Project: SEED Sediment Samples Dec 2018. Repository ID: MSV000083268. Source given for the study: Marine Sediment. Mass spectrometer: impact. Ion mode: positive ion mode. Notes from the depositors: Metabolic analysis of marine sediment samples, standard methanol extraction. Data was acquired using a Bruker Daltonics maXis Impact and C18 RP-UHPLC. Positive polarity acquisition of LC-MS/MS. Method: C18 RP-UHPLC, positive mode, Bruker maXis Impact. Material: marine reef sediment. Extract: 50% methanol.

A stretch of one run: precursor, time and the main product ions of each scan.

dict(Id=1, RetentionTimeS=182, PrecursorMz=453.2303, mz=np.array([453.230, 435.219, 436.223, 451.236]), int=np.array([100, 69, 14, 5]))

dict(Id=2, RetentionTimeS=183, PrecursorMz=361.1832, mz=np.array([361.184, 194.115, 215.137]), int=np.array([100, 3, 3]))

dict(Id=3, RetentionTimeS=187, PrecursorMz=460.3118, mz=np.array([133.085, 89.059, 177.111, 415.251, 460.307, 371.227, 416.257, 221.137, 193.063, 118.084, 178.115, 134.088, 90.063, 327.197, 195.062, 175.050, 439.212, 131.027]), int=np.array([100, 65, 39, 32, 14, 13, 12, 11, 9, 9, 8, 7, 7, 5, 5, 4, 4, 3]))

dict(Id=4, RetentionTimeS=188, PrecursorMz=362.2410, mz=np.array([362.241]), int=np.array([100]))

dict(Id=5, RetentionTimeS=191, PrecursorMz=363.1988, mz=np.array([363.198, 362.243, 363.248]), int=np.array([100, 48, 11]))

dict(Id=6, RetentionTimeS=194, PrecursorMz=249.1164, mz=np.array([189.042, 145.016, 233.069, 207.054, 163.026, 161.063, 227.103, 100.990, 139.051, 183.077, 249.116, 205.090, 119.001, 181.038, 126.043, 148.056, 225.065, 152.058, 174.072, 196.086, 234.074, 143.001]), int=np.array([100, 98, 90, 64, 61, 56, 47, 42, 41, 36, 35, 27, 17, 16, 12, 12, 10, 9, 8, 7, 7, 7]))

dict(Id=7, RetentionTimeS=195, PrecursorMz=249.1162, mz=np.array([145.016, 189.042, 233.069, 207.053, 163.027, 161.064, 100.990, 249.116, 183.077, 227.103, 205.090, 139.051, 181.038, 119.001, 126.042, 152.058, 234.072, 174.071, 148.057, 196.085, 190.045, 117.038]), int=np.array([100, 94, 82, 63, 54, 54, 46, 28, 28, 27, 25, 24, 20, 15, 12, 11, 9, 9, 7, 7, 6, 6]))

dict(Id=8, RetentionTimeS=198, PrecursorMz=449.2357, mz=np.array([449.235, 89.059, 133.085]), int=np.array([100, 5, 4]))

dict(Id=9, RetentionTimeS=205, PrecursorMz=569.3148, mz=np.array([569.316, 293.142]), int=np.array([100, 2]))

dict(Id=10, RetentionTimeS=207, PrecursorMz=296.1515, mz=np.array([234.070, 233.071, 145.015, 207.057, 189.041, 163.026, 277.096, 293.137, 218.098]), int=np.array([100, 90, 70, 68, 60, 54, 52, 38, 37]))

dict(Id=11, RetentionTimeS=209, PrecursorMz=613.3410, mz=np.array([613.342, 315.156]), int=np.array([100, 1]))

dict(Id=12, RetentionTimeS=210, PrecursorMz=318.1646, mz=np.array([315.657, 233.069, 189.042, 277.096, 145.016, 251.079, 163.027, 207.054, 161.063, 234.072, 316.158, 278.099, 190.046, 196.083, 252.083, 183.077, 294.145, 100.990, 181.037, 111.041, 208.057, 139.051]), int=np.array([100, 57, 48, 48, 42, 40, 39, 35, 30, 28, 26, 23, 17, 17, 16, 15, 14, 11, 11, 10, 9, 9]))

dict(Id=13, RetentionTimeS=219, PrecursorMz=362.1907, mz=np.array([362.190, 359.684, 89.059, 133.085, 189.042, 233.071, 177.111, 277.094, 251.080, 360.184, 207.054, 145.017, 337.671, 163.026, 196.084, 359.181, 337.167, 234.070, 218.099, 161.062, 199.096, 240.112]), int=np.array([100, 19, 17, 12, 10, 10, 8, 7, 6, 6, 6, 5, 4, 4, 3, 3, 3, 3, 2, 2, 2, 2]))

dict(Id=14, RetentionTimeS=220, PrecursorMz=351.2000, mz=np.array([89.059, 133.085, 177.112, 134.088, 144.073, 349.180, 73.028, 217.105, 331.175, 199.094, 87.043, 221.137, 287.150, 131.067, 347.172, 261.128, 243.121, 80.056, 173.069, 102.066, 73.065, 175.092]), int=np.array([100, 74, 26, 7, 7, 6, 6, 5, 5, 5, 5, 5, 4, 4, 4, 4, 4, 4, 4, 3, 3, 3]))

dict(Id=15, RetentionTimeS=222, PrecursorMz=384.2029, mz=np.array([384.204, 89.059, 381.696, 133.085, 177.111, 233.069, 381.196, 382.198, 277.095, 189.043, 251.080, 207.054, 144.076, 145.016, 359.684, 163.026, 196.083, 234.071, 221.138, 321.121, 360.184, 174.071]), int=np.array([100, 9, 9, 7, 4, 4, 3, 3, 3, 3, 2, 2, 2, 2, 1, 1, 1, 1, 1, 1, 1, 1]))

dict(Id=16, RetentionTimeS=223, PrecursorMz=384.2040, mz=np.array([384.203, 381.695, 89.059, 133.084, 233.069, 177.111, 382.196, 381.195, 189.043, 251.080, 277.095, 359.684, 196.084, 207.053, 321.122, 145.017, 163.027, 218.100, 234.072, 144.075, 161.063, 134.088]), int=np.array([100, 9, 8, 7, 5, 5, 3, 3, 3, 3, 3, 2, 2, 2, 2, 1, 1, 1, 1, 1, 1, 1]))

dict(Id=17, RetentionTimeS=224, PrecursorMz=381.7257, mz=np.array([133.085, 89.058, 233.069, 277.096, 189.044, 177.112, 359.179, 196.085, 218.097, 207.052, 251.080, 174.072, 240.111, 145.016, 161.062, 321.122, 337.169, 365.151, 359.684, 259.085, 205.089, 183.078]), int=np.array([100, 97, 97, 74, 68, 66, 60, 59, 57, 57, 44, 34, 34, 32, 31, 31, 23, 23, 22, 21, 21, 20]))

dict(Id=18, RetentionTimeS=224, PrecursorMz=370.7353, mz=np.array([89.059, 133.085, 177.111, 87.043, 73.029, 102.066, 90.061, 347.171, 131.069, 261.129, 305.156, 331.170, 144.078, 80.055, 124.079, 134.089, 303.143, 229.913, 117.092, 178.111, 221.141, 247.926]), int=np.array([100, 67, 28, 11, 9, 7, 6, 6, 6, 5, 4, 4, 4, 4, 3, 3, 3, 3, 3, 3, 2, 2]))

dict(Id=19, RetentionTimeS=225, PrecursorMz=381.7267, mz=np.array([89.059, 133.085, 277.099, 177.111, 233.066, 102.067, 251.077, 73.028, 262.119, 240.110]), int=np.array([100, 81, 71, 50, 47, 37, 35, 30, 26, 20]))

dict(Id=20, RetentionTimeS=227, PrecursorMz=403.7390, mz=np.array([89.059, 133.085, 233.069, 277.095, 177.111, 381.196, 189.042, 251.080, 218.098, 240.112, 196.085, 207.052, 321.122, 144.076, 381.699, 262.124, 174.072, 145.015, 365.148, 161.063, 221.137, 271.129]), int=np.array([100, 84, 64, 51, 49, 44, 30, 28, 25, 25, 23, 22, 21, 19, 17, 17, 15, 14, 13, 10, 10, 10]))

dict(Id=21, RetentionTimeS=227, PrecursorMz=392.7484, mz=np.array([89.059, 133.085, 177.111, 73.028, 102.065, 87.043, 144.076, 124.080, 221.138, 80.054, 90.062, 287.145, 391.194, 131.068, 134.089, 261.130, 305.157, 331.169, 375.196, 217.105, 175.095, 178.113]), int=np.array([100, 88, 33, 8, 7, 7, 6, 6, 5, 5, 5, 5, 4, 4, 4, 3, 3, 3, 3, 3, 3, 3]))

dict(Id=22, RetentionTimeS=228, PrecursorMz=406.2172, mz=np.array([406.217, 89.059, 403.710, 133.085, 233.068, 177.111, 403.208, 404.210, 189.043, 277.095, 145.016, 251.081, 207.053, 218.099, 174.072, 221.137, 240.112, 321.122, 161.065, 234.071, 381.194, 331.174]), int=np.array([100, 9, 8, 7, 4, 4, 4, 3, 3, 3, 2, 2, 2, 2, 2, 2, 2, 1, 1, 1, 1, 1]))

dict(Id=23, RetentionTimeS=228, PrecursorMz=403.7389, mz=np.array([89.059, 133.085, 177.110, 233.070, 277.096, 189.042, 161.062, 381.200, 359.175, 205.089, 207.052, 218.098, 271.129, 240.109, 321.119, 303.112, 251.077, 303.146, 196.085, 134.091, 178.112, 181.039]), int=np.array([100, 73, 69, 61, 48, 33, 25, 25, 19, 19, 18, 17, 17, 15, 15, 14, 13, 13, 12, 11, 11, 11]))

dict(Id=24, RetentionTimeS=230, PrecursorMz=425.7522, mz=np.array([133.085, 89.059, 177.111, 233.069, 277.095, 403.209, 144.076, 251.079, 240.111, 189.043, 196.085, 321.121, 403.711, 262.124, 218.098, 221.137, 207.053, 174.071, 365.149, 166.090, 145.017, 303.110]), int=np.array([100, 95, 65, 46, 35, 32, 23, 22, 21, 20, 18, 18, 17, 17, 16, 15, 14, 12, 11, 10, 10, 9]))

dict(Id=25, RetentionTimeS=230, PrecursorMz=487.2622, mz=np.array([487.261, 484.251, 484.747, 349.182, 428.233, 485.247, 462.246, 265.080, 481.259, 485.758, 133.084, 428.731, 393.215, 277.095, 163.027, 405.203, 233.070, 436.704, 437.224, 89.058, 394.207, 436.212]), int=np.array([100, 22, 10, 5, 4, 4, 4, 4, 4, 3, 3, 3, 3, 3, 2, 2, 2, 2, 2, 2, 2, 2]))

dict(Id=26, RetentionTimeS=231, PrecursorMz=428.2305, mz=np.array([428.230, 89.059, 425.220, 425.722, 133.085, 233.069, 177.111, 277.096, 426.223, 144.075, 218.097, 403.207, 251.079, 189.042, 145.016, 196.086, 240.108, 403.710, 321.121, 331.173, 221.139, 207.054]), int=np.array([100, 8, 6, 6, 5, 3, 3, 2, 2, 2, 1, 1, 1, 1, 1, 1, 1, 1, 1, 1, 1, 1]))

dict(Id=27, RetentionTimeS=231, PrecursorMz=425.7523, mz=np.array([133.085, 89.059, 177.110, 277.096, 233.069, 403.215, 189.042, 221.138, 144.075, 207.054, 251.079, 321.121, 161.064, 218.098, 196.084, 240.107, 174.070, 261.132, 259.080, 262.126, 163.028, 393.205]), int=np.array([100, 80, 63, 38, 32, 30, 29, 27, 26, 24, 23, 18, 18, 16, 15, 14, 14, 13, 13, 13, 13, 12]))

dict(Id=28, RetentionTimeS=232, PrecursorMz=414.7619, mz=np.array([89.059, 133.085, 177.112, 221.142, 144.074, 134.090, 393.208, 87.044, 391.200, 199.090, 124.078, 331.171, 375.195]), int=np.array([100, 77, 32, 12, 11, 9, 7, 6, 6, 6, 5, 5, 5]))

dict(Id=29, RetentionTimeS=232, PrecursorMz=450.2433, mz=np.array([450.243, 447.235, 447.736, 133.085, 89.059, 177.111, 144.076, 233.069, 448.236, 425.219, 196.084, 277.095, 221.137, 218.099, 240.110, 189.043, 425.724, 251.080, 262.123]), int=np.array([100, 8, 5, 4, 4, 3, 2, 1, 1, 1, 1, 1, 1, 1, 1, 1, 1, 1, 1]))

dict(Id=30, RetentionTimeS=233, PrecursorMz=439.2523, mz=np.array([133.085, 89.059, 177.111, 144.076, 221.137, 87.043, 134.088, 102.066, 166.089, 124.080, 90.062, 131.069, 178.115, 435.218, 437.236, 287.146, 391.194, 73.028, 331.172, 375.200, 347.168, 175.096]), int=np.array([100, 97, 56, 22, 11, 10, 9, 8, 7, 7, 7, 6, 6, 5, 5, 5, 5, 5, 5, 4, 4, 4]))

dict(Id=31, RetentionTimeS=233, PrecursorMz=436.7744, mz=np.array([89.059, 133.085, 177.111, 144.075, 87.043, 221.137, 124.079, 102.067, 131.069, 73.027, 435.218, 134.088, 199.094, 178.114, 331.173, 166.089, 375.197, 391.193, 419.227, 80.053, 287.144, 155.099]), int=np.array([100, 98, 52, 16, 9, 9, 8, 8, 6, 6, 6, 6, 5, 5, 5, 5, 5, 5, 4, 4, 3, 3]))

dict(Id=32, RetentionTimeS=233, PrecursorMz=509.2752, mz=np.array([509.274, 133.085, 506.266, 506.769, 450.240, 89.058, 481.264, 177.112, 233.069, 507.269, 145.084, 493.258, 437.231, 450.743, 277.095, 495.274, 240.116, 131.069, 449.240, 101.059, 447.238, 484.254]), int=np.array([100, 11, 9, 7, 6, 4, 4, 3, 3, 3, 2, 2, 2, 2, 2, 2, 1, 1, 1, 1, 1, 1]))

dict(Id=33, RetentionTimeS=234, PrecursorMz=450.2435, mz=np.array([450.243, 447.235, 447.735, 89.059, 133.085, 177.111, 233.069, 448.235, 144.076, 425.223, 277.094, 221.138, 262.126, 218.097, 196.083, 189.043, 240.111, 448.735, 251.080, 321.121, 425.722, 437.234]), int=np.array([100, 7, 5, 5, 5, 3, 2, 1, 1, 1, 1, 1, 1, 1, 1, 1, 1, 1, 1, 1, 1, 1]))

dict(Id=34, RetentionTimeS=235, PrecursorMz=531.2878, mz=np.array([531.288, 528.280, 528.782, 529.280, 437.236, 481.261, 133.085, 89.059, 525.287, 393.214, 349.183, 493.264, 529.781, 177.111, 482.264, 449.238, 405.211, 305.157, 438.236, 506.268, 261.132, 277.096]), int=np.array([100, 8, 6, 3, 2, 2, 2, 2, 2, 1, 1, 1, 1, 1, 1, 1, 1, 1, 1, 1, 1, 1]))

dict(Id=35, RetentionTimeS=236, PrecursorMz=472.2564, mz=np.array([472.256, 469.248, 469.750, 133.085, 89.059, 177.111, 470.250, 144.076, 233.069, 277.095, 447.234, 166.089, 251.079, 221.138]), int=np.array([100, 6, 4, 4, 4, 2, 2, 2, 1, 1, 1, 1, 1, 1]))

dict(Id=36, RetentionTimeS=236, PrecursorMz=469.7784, mz=np.array([133.085, 89.059, 177.111, 144.076, 447.234, 233.068, 277.094, 221.136, 166.090, 196.085, 447.738, 240.112, 218.098, 262.125, 251.079, 189.041, 134.089, 207.051, 174.073, 321.122, 87.043, 284.138]), int=np.array([100, 92, 63, 34, 29, 26, 17, 15, 14, 14, 14, 12, 11, 11, 10, 9, 8, 8, 7, 7, 7, 7]))

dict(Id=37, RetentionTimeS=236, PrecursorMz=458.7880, mz=np.array([133.085, 89.059, 177.111, 144.075, 221.137, 102.067, 87.043, 166.090, 124.080, 80.053, 73.028, 375.200, 175.095, 435.215, 134.088, 178.115, 287.145, 419.228, 243.120, 261.129, 131.071, 331.173]), int=np.array([100, 91, 45, 13, 11, 9, 9, 8, 7, 6, 4, 4, 4, 4, 4, 4, 3, 3, 3, 3, 3, 3]))

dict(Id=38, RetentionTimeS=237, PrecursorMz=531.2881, mz=np.array([133.085, 89.059, 531.288, 177.111, 145.085, 101.059, 87.043, 134.088, 131.069, 102.066, 90.062, 80.054, 175.095, 239.147, 528.277, 221.136, 146.089, 283.174, 124.079, 371.227, 139.084, 99.044]), int=np.array([100, 72, 44, 30, 16, 13, 12, 7, 6, 5, 4, 4, 4, 3, 3, 3, 3, 3, 2, 2, 2, 2]))

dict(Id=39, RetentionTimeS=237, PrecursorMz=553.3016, mz=np.array([553.301, 550.293, 550.794, 551.296, 437.236, 89.059, 481.262, 133.085, 525.288, 393.209, 493.263, 537.289, 349.183, 449.234, 528.278, 305.156, 551.795, 405.212, 177.111, 482.265]), int=np.array([100, 7, 5, 2, 2, 2, 2, 2, 1, 1, 1, 1, 1, 1, 1, 1, 1, 1, 1, 1]))

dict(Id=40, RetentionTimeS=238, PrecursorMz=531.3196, mz=np.array([494.269, 494.773, 133.085, 89.059, 495.274, 177.111, 145.086, 495.773, 87.044, 131.069, 134.089, 102.064, 101.058, 510.237, 80.055, 127.074, 90.063, 73.026]), int=np.array([100, 59, 51, 43, 26, 14, 10, 6, 4, 4, 4, 3, 3, 3, 3, 2, 2, 2]))

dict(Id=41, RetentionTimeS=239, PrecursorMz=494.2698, mz=np.array([494.270, 491.261, 133.085, 491.762, 89.059, 177.112, 492.265, 144.075, 233.068, 221.137, 166.089, 277.096]), int=np.array([100, 4, 3, 3, 3, 2, 1, 1, 1, 1, 1, 1]))

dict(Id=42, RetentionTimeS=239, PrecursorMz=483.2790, mz=np.array([133.085, 89.059, 177.111, 144.076, 221.138, 481.261, 87.043, 166.088, 131.069, 102.067, 134.088, 331.170, 375.201, 391.194, 90.063, 479.249, 124.080, 463.248, 178.115, 393.212, 419.228, 175.094]), int=np.array([100, 88, 53, 30, 12, 11, 7, 7, 6, 6, 6, 5, 5, 4, 4, 4, 4, 4, 4, 3, 3, 3]))

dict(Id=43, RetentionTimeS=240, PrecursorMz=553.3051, mz=np.array([133.085, 89.059, 177.111, 553.301, 145.085, 131.069, 87.043, 101.059, 124.080, 134.089, 189.111, 102.066, 90.062, 99.043, 80.054, 221.136, 117.090, 175.095, 73.028, 195.122, 127.074, 283.176]), int=np.array([100, 79, 27, 16, 15, 9, 9, 8, 6, 6, 5, 5, 4, 4, 3, 3, 3, 3, 2, 2, 2, 2]))

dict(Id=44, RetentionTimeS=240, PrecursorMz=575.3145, mz=np.array([575.314, 572.306, 572.806, 133.085, 89.059, 481.261, 573.307, 525.286, 437.236, 493.263, 393.211, 569.314, 573.808, 537.287, 349.183, 449.235, 550.292, 305.154, 526.292, 405.211, 177.112, 570.316]), int=np.array([100, 8, 4, 2, 2, 2, 2, 1, 1, 1, 1, 1, 1, 1, 1, 1, 1, 1, 1, 1, 1, 1]))

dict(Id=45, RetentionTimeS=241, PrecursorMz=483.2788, mz=np.array([481.261, 89.060, 133.086, 87.043, 144.077]), int=np.array([100, 7, 6, 5, 5]))

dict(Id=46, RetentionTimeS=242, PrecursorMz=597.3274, mz=np.array([597.327, 594.317, 594.820, 595.323, 89.059, 133.085, 481.262, 525.289, 437.235, 393.209, 569.314, 349.184, 581.313, 537.290, 177.111, 493.262, 595.823, 572.307, 305.159]), int=np.array([100, 7, 4, 2, 2, 2, 2, 1, 1, 1, 1, 1, 1, 1, 1, 1, 1, 1, 1]))

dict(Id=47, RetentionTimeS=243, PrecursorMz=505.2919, mz=np.array([89.058, 133.085, 177.112, 144.075, 102.067, 166.087, 221.134, 463.246, 393.206, 124.081, 281.045, 178.113, 80.052, 281.072, 419.219, 435.231, 347.163, 375.193, 349.185]), int=np.array([100, 84, 44, 27, 15, 12, 12, 11, 9, 8, 8, 7, 6, 6, 6, 6, 5, 5, 5]))

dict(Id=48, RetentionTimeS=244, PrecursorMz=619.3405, mz=np.array([619.340, 616.331, 616.833, 540.006, 133.085, 89.059, 617.336, 525.288, 481.261, 477.990, 437.235, 558.017, 569.314, 393.210, 393.970, 349.183, 455.987, 537.287, 475.992, 613.340, 177.110, 581.313]), int=np.array([100, 7, 4, 4, 2, 2, 2, 2, 2, 1, 1, 1, 1, 1, 1, 1, 1, 1, 1, 1, 1, 1]))

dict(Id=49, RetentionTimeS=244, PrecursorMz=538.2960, mz=np.array([538.295, 133.085, 89.059, 535.287, 144.076, 535.788, 177.111, 166.089, 221.137, 536.287]), int=np.array([100, 2, 2, 2, 2, 2, 2, 1, 1, 1]))

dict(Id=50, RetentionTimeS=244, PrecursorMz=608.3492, mz=np.array([133.085, 89.059, 525.288, 481.261, 569.314, 437.235, 177.111, 393.210, 537.287, 581.315, 349.182, 538.295, 493.263, 305.156, 144.076, 449.235, 482.266, 87.043, 405.209, 526.289, 261.130, 570.316]), int=np.array([100, 70, 56, 50, 38, 37, 33, 32, 23, 23, 22, 19, 18, 14, 13, 11, 11, 11, 10, 10, 10, 9]))

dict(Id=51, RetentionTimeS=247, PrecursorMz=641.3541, mz=np.array([641.353, 638.345, 638.847, 133.085, 89.059, 639.348, 481.261, 525.287, 569.312, 437.234, 177.110, 613.341, 393.211, 639.845, 581.315, 625.342, 144.077, 305.156]), int=np.array([100, 5, 3, 2, 2, 2, 1, 1, 1, 1, 1, 1, 1, 1, 1, 1, 1, 1]))

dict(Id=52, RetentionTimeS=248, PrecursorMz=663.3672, mz=np.array([663.367, 660.358, 660.859, 133.085, 89.059, 661.362, 525.289, 569.316, 481.262, 613.340, 437.235, 177.111, 393.209, 625.340, 581.314, 537.286, 657.365, 349.185, 661.861]), int=np.array([100, 6, 4, 2, 2, 2, 2, 2, 1, 1, 1, 1, 1, 1, 1, 1, 1, 1, 1]))

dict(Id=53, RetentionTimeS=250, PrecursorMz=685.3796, mz=np.array([685.380, 682.371, 682.872, 133.085, 683.374, 89.059, 569.314, 525.290, 481.261, 177.111, 613.339, 437.234, 393.209, 625.343, 657.365, 349.182, 683.876]), int=np.array([100, 5, 3, 3, 2, 2, 1, 1, 1, 1, 1, 1, 1, 1, 1, 1, 1]))

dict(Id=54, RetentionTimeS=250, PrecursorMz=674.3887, mz=np.array([133.085, 89.059, 525.287, 177.111, 569.314, 613.340, 481.263, 437.234, 393.209, 657.368, 581.316, 349.183, 144.076, 669.368, 537.288, 570.315, 625.338, 614.343, 526.292, 87.043, 305.156, 449.233]), int=np.array([100, 69, 42, 37, 36, 32, 27, 23, 20, 20, 15, 14, 14, 14, 14, 13, 12, 12, 11, 11, 11, 10]))

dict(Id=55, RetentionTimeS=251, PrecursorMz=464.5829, mz=np.array([462.912, 233.068, 133.085, 89.059, 437.236, 277.094, 449.236, 251.080, 189.041, 207.053, 405.208, 393.206, 177.110, 321.124]), int=np.array([100, 55, 47, 43, 42, 36, 34, 22, 21, 20, 19, 19, 17, 13]))

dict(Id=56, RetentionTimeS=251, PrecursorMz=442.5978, mz=np.array([89.059, 133.084, 73.028, 177.110, 101.058, 87.044, 102.067, 145.083, 124.080, 80.054, 134.090, 131.068, 283.173, 178.113, 71.046, 90.060, 99.044, 155.098, 171.104]), int=np.array([100, 67, 23, 18, 17, 16, 16, 14, 11, 7, 7, 6, 5, 5, 4, 4, 4, 4, 4]))

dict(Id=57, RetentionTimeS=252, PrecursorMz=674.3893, mz=np.array([133.085, 89.059, 525.288, 177.112, 613.342, 481.265, 569.317, 581.316, 221.139, 144.074, 604.328, 87.045, 437.236, 669.374, 166.089, 526.288, 625.338, 614.343, 349.189, 537.288, 482.265, 393.205]), int=np.array([100, 40, 36, 33, 29, 26, 25, 15, 14, 13, 13, 13, 13, 13, 12, 12, 11, 11, 10, 10, 9, 9]))

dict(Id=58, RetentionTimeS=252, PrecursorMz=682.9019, mz=np.array([133.085, 89.059, 177.110, 87.043, 145.085, 102.067, 134.088, 221.137, 101.058, 175.096, 131.070, 146.091, 189.111, 124.080, 113.060, 117.090, 73.028]), int=np.array([100, 58, 35, 11, 10, 8, 7, 6, 6, 5, 5, 4, 3, 3, 2, 2, 2]))

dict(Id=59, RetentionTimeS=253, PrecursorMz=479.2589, mz=np.array([479.258, 477.252, 133.085, 89.059, 437.234, 177.113, 393.210, 449.234, 233.069, 405.209, 277.100, 349.182, 144.076, 361.184]), int=np.array([100, 35, 30, 23, 16, 12, 11, 9, 9, 8, 6, 6, 6, 5]))

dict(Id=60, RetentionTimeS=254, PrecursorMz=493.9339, mz=np.array([493.933, 491.927, 492.262, 89.059, 133.085, 233.068, 437.234, 481.258, 177.112, 277.096, 449.235, 491.286, 189.041, 207.053, 405.207, 349.182, 393.205, 251.077]), int=np.array([100, 28, 24, 8, 7, 6, 6, 5, 5, 5, 4, 4, 3, 3, 3, 3, 3, 2]))
